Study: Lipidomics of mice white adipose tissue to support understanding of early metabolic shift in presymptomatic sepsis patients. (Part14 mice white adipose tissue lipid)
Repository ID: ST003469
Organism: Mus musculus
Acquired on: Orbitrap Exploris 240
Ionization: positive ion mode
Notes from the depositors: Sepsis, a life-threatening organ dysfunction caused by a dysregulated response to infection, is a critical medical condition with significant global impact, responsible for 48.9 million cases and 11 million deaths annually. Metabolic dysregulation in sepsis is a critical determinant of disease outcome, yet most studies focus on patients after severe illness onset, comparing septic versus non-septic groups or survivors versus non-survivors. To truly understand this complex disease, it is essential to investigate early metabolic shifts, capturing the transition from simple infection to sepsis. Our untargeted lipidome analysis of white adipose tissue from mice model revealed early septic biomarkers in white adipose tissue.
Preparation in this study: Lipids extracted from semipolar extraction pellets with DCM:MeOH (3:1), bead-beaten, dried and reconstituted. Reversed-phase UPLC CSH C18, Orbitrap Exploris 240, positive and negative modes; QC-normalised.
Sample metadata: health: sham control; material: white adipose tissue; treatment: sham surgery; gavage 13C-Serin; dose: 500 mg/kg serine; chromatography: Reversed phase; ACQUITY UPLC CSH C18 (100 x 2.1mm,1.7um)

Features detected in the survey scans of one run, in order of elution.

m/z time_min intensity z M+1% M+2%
731.560 14.98 4.0e5 - - -
736.645 15.00 1.7e6 1 56 26
741.600 15.00 7.6e5 1 51 -
1382.401 15.00 6.1e5 1 132 -
792.708 15.00 5.6e5 1 57 -
1305.312 15.02 4.2e5 - - -
767.617 15.02 4.2e5 1 46 -
1454.329 15.03 1.3e6 - - -
762.661 15.03 9.6e5 1 50 28
620.707 15.03 8.3e5 1 39 -
1138.444 15.03 7.5e5 1 108 -
953.262 15.03 6.3e5 2 182 -
1456.329 15.04 1.8e6 1 83 53
1040.282 15.04 1.4e6 1 96 94
1405.260 15.04 6.0e5 - - -
1296.350 15.05 1.2e6 1 108 105
1353.420 15.05 5.5e5 1 116 42
1364.436 15.07 1.9e6 1 128 -
788.677 15.07 1.7e6 1 52 18
1378.447 15.07 1.7e6 1 114 -
1337.624 15.07 9.6e5 1 105 82
1336.200 15.07 7.8e5 1 130 -
1337.243 15.07 7.5e5 1 88 57
1337.582 15.07 7.3e5 1 101 -
1336.624 15.07 7.2e5 - - -
804.740 15.07 6.4e5 2 157 -
817.612 15.07 6.0e5 1 48 -
1261.326 15.07 5.8e5 - - -
299.062 15.07 5.8e5 - - -
355.070 15.07 5.7e5 - - -
1377.446 15.07 5.4e5 - - -
359.028 15.07 5.1e5 - - -
1259.321 15.07 4.3e5 1 96 -
1363.429 15.07 3.8e5 - - -
812.654 15.08 1.2e6 1 60 -
1394.374 15.08 5.5e5 1 113 -
793.630 15.08 4.7e5 1 53 -
809.602 15.08 3.9e5 1 70 36
920.311 15.09 6.0e5 1 82 66
1340.304 15.10 2.1e6 1 75 64
1278.364 15.10 5.5e5 1 97 97
1304.315 15.10 4.0e5 - - -
1353.347 15.11 3.5e6 1 112 86
1352.345 15.11 2.5e6 - - -
1408.414 15.11 7.9e5 1 133 -
1306.312 15.11 4.6e5 - - -
1248.250 15.13 2.7e6 1 111 -
1361.309 15.13 3.6e5 - - -
1111.361 15.16 9.5e5 1 100 62
1110.360 15.16 8.4e5 - - -
814.692 15.16 7.9e5 1 57 21
1488.319 15.16 5.4e5 1 141 -
1038.357 15.20 3.5e6 1 95 83
990.273 15.20 1.1e6 2 177 -
1458.422 15.20 4.9e5 - - -
918.811 15.20 4.7e5 1 62 -
1292.385 15.21 6.4e6 1 125 -
1467.007 15.21 1.6e6 1 96 45
1349.448 15.21 7.3e5 1 116 85
1348.449 15.21 5.2e5 - - -
1471.959 15.21 4.2e5 1 88 47
840.707 15.22 5.5e5 1 49 -
841.246 15.25 2.1e6 2 145 -
1356.309 15.25 8.0e5 - - -
866.780 15.27 4.2e5 1 55 -
1452.465 15.28 1.3e6 1 134 -
1438.456 15.28 1.1e6 1 138 -
1412.659 15.28 7.9e5 - - -
1451.457 15.28 6.7e5 - - -
1412.614 15.28 5.8e5 - - -
1410.200 15.28 5.1e5 1 139 -
1411.253 15.28 5.0e5 1 123 89
1188.283 15.28 4.7e5 - - -
1433.359 15.28 4.6e5 1 88 54
1278.331 15.28 3.7e5 1 104 109
866.724 15.29 1.4e6 1 61 22
1212.464 15.29 8.5e5 1 102 101
892.796 15.29 6.3e5 1 54 25
1189.284 15.29 5.7e5 1 93 70
897.750 15.29 4.8e5 1 52 -
871.679 15.30 7.1e5 1 65 19
887.654 15.30 5.0e5 1 78 -
1115.299 15.31 9.4e5 1 91 57
1114.298 15.31 7.9e5 - - -
712.645 15.31 4.5e5 1 52 -
1353.387 15.31 3.8e5 1 111 84
1426.369 15.32 1.3e6 1 141 -
892.740 15.34 2.2e6 1 66 22
1027.783 15.34 2.1e6 2 138 -
1027.283 15.34 1.0e6 - - -
897.697 15.34 9.8e5 1 64 23
913.669 15.34 8.6e5 1 64 26
948.802 15.34 4.7e5 1 74 28
738.661 15.34 4.6e5 1 43 25
820.738 15.38 6.9e5 1 43 22
764.677 15.39 1.8e6 1 55 17
769.632 15.39 9.5e5 1 60 15
785.607 15.39 5.3e5 1 54 20
795.648 15.40 1.5e6 1 53 17
811.622 15.40 7.5e5 1 54 24
846.754 15.40 7.0e5 1 57 18
832.740 15.40 4.7e5 1 59 -
878.256 15.41 5.5e6 2 169 -
1128.316 15.41 4.7e6 1 108 108
790.692 15.41 3.3e6 1 53 17
1366.403 15.41 3.1e6 1 132 -
1184.379 15.41 8.4e5 1 117 110
1423.467 15.41 5.7e5 1 101 95
1112.376 15.45 1.7e6 1 111 98
1469.022 15.45 5.2e5 1 88 43
821.663 15.47 3.1e6 1 60 16
837.637 15.47 2.0e6 1 56 23
872.770 15.47 1.5e6 1 57 25
858.756 15.47 1.0e6 1 58 -
648.738 15.47 6.3e5 1 48 -
1489.325 15.47 5.8e5 - - -
845.739 15.48 6.2e5 - - -
1064.292 15.49 1.1e6 2 166 -
1230.421 15.51 6.5e6 1 114 -
939.684 15.51 3.8e5 1 52 -
923.711 15.51 3.7e5 1 60 -
847.679 15.53 3.6e6 1 62 18
863.653 15.53 2.4e6 1 59 21
898.785 15.53 2.2e6 1 62 19
884.771 15.53 1.3e6 1 62 21
1286.483 15.53 7.4e5 1 118 -
1189.315 15.54 5.1e5 1 92 72
1188.312 15.54 4.2e5 - - -
889.668 15.57 5.2e6 1 57 23
910.787 15.57 3.0e6 1 61 -
804.708 15.59 4.7e5 1 53 -
1440.422 15.60 2.0e6 1 122 -
922.786 15.62 5.6e6 1 67 -
1101.802 15.63 1.7e6 2 147 -
1101.301 15.63 7.1e5 - - -
1203.335 15.64 3.9e6 1 99 67
1202.334 15.64 3.2e6 - - -
944.770 15.64 1.3e6 1 69 35
830.724 15.64 9.7e5 1 53 -
1258.396 15.64 6.0e5 1 116 -
835.679 15.64 4.1e5 1 62 -
949.726 15.65 5.3e5 1 54 -
965.700 15.65 5.1e5 1 65 79
1186.394 15.66 9.2e5 1 113 -
766.692 15.71 1.6e6 1 52 16
771.647 15.71 6.6e5 1 47 -
740.677 15.71 4.7e5 1 47 -
822.750 15.71 4.6e5 1 56 -
1304.439 15.72 4.8e6 1 125 -
856.739 15.72 1.1e6 1 63 -
861.696 15.72 5.0e5 - - -
882.754 15.73 1.1e6 1 58 -
1361.503 15.73 9.3e5 1 97 69
1360.502 15.73 6.6e5 - - -
887.709 15.73 4.9e5 1 58 18
797.663 15.74 3.4e6 1 55 16
813.637 15.74 1.7e6 1 53 20
848.769 15.75 3.3e6 1 52 14
834.754 15.75 1.6e6 1 54 17
1138.312 15.75 7.3e5 2 181 -
860.770 15.76 4.7e6 1 63 22
839.653 15.76 4.3e6 1 66 21
925.726 15.78 1.6e6 1 63 22
946.785 15.78 1.5e6 - - -
976.833 15.78 1.2e6 1 71 21
941.699 15.78 1.2e6 1 54 -
962.819 15.78 8.9e5 1 69 21
951.743 15.78 4.4e5 - - -
1002.848 15.78 4.2e5 1 65 -
920.770 15.79 5.6e6 1 66 -
948.799 15.79 8.0e5 1 52 -
885.769 15.82 7.0e5 - - -
934.673 15.83 4.8e5 - - -
1277.353 15.84 3.1e6 1 104 82
1276.352 15.84 2.3e6 - - -
1332.415 15.84 1.1e6 1 81 91
944.701 15.84 4.7e5 - - -
942.837 15.85 4.7e5 - - -
969.715 15.86 1.4e6 1 65 -
911.786 15.86 1.0e6 - - -
980.866 15.88 2.1e6 1 82 -
1175.820 15.88 1.3e6 2 116 -
960.687 15.88 1.0e6 1 69 -
224.447 15.88 5.6e5 - - -
224.440 15.88 5.1e5 - - -
227.448 15.88 4.6e5 - - -
424.364 15.88 4.2e5 - - -
239.149 15.88 3.9e5 - - -
752.750 15.88 3.8e5 - - -
966.850 15.89 1.8e6 1 77 -
937.796 15.89 1.2e6 - - -
910.786 15.89 1.0e6 - - -
986.701 15.89 6.9e5 - - -
963.696 15.89 5.8e5 - - -
203.086 15.90 2.1e6 - - -
683.601 15.90 1.3e6 1 58 -
224.196 15.90 6.9e5 - - -
703.214 15.90 4.9e5 - - -
1378.458 15.91 3.9e6 1 110 -
1435.522 15.91 1.7e6 1 101 90
